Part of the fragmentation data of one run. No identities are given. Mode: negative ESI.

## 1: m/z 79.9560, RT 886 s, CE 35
mz 79.9561 | rel_int 100.0

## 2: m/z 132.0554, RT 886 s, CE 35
mz 50.0023 | rel_int 7.8
mz 55.0486 | rel_int 3.8
mz 61.0441 | rel_int 3.3
mz 64.0178 | rel_int 6.7
mz 64.8843 | rel_int 3.5
mz 65.0131 | rel_int 15.0
mz 67.0289 | rel_int 67.5
mz 74.9925 | rel_int 3.9
mz 81.0445 | rel_int 18.6
mz 91.0288 | rel_int 100.0
mz 92.9999 | rel_int 6.1
mz 105.0445 | rel_int 32.6
mz 130.0396 | rel_int 3.9
mz 132.0556 | rel_int 82.7

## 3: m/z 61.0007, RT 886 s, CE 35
mz 60.9918 | rel_int 100.0

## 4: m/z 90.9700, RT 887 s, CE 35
mz 50.0024 | rel_int 4.2
mz 59.9661 | rel_int 1.2
mz 63.0503 | rel_int 0.8
mz 64.0180 | rel_int 1.0
mz 74.9895 | rel_int 13.4
mz 75.9610 | rel_int 0.8
mz 90.9701 | rel_int 100.0

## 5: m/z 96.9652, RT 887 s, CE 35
mz 79.9561 | rel_int 100.0

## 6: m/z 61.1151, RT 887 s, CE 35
mz 60.9918 | rel_int 100.0

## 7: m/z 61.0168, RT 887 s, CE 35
mz 60.9918 | rel_int 100.0

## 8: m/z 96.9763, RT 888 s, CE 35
mz 79.9561 | rel_int 100.0

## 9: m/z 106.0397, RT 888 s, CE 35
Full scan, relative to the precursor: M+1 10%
mz 64.0180 | rel_int 11.2
mz 65.0132 | rel_int 15.9
mz 69.0944 | rel_int 0.6
mz 106.0398 | rel_int 100.0

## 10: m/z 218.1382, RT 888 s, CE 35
mz 96.9588 | rel_int 15.1
mz 97.9581 | rel_int 3.1
mz 98.9546 | rel_int 9.7
mz 98.9629 | rel_int 1.7
mz 136.9389 | rel_int 29.4
mz 137.9396 | rel_int 100.0
mz 138.9363 | rel_int 60.2
mz 155.9501 | rel_int 2.3
mz 156.9465 | rel_int 1.6

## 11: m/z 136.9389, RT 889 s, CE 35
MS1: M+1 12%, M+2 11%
mz 136.9389 | rel_int 100.0

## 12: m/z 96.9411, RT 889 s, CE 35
mz 79.9561 | rel_int 100.0

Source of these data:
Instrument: Q Exactive
Study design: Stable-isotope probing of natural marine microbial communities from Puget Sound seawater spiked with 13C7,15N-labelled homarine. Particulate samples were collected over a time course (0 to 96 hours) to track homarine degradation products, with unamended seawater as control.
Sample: treatment: unamended control (no labelled homarine); setting: Puget Sound seawater, 8 m depth, summer; time: 0 hours; method: HILIC negative mode DDA; latitude and longitude as deposited: 48.15 N, 123.01 W; material: marine particulate matter on filter
Dataset: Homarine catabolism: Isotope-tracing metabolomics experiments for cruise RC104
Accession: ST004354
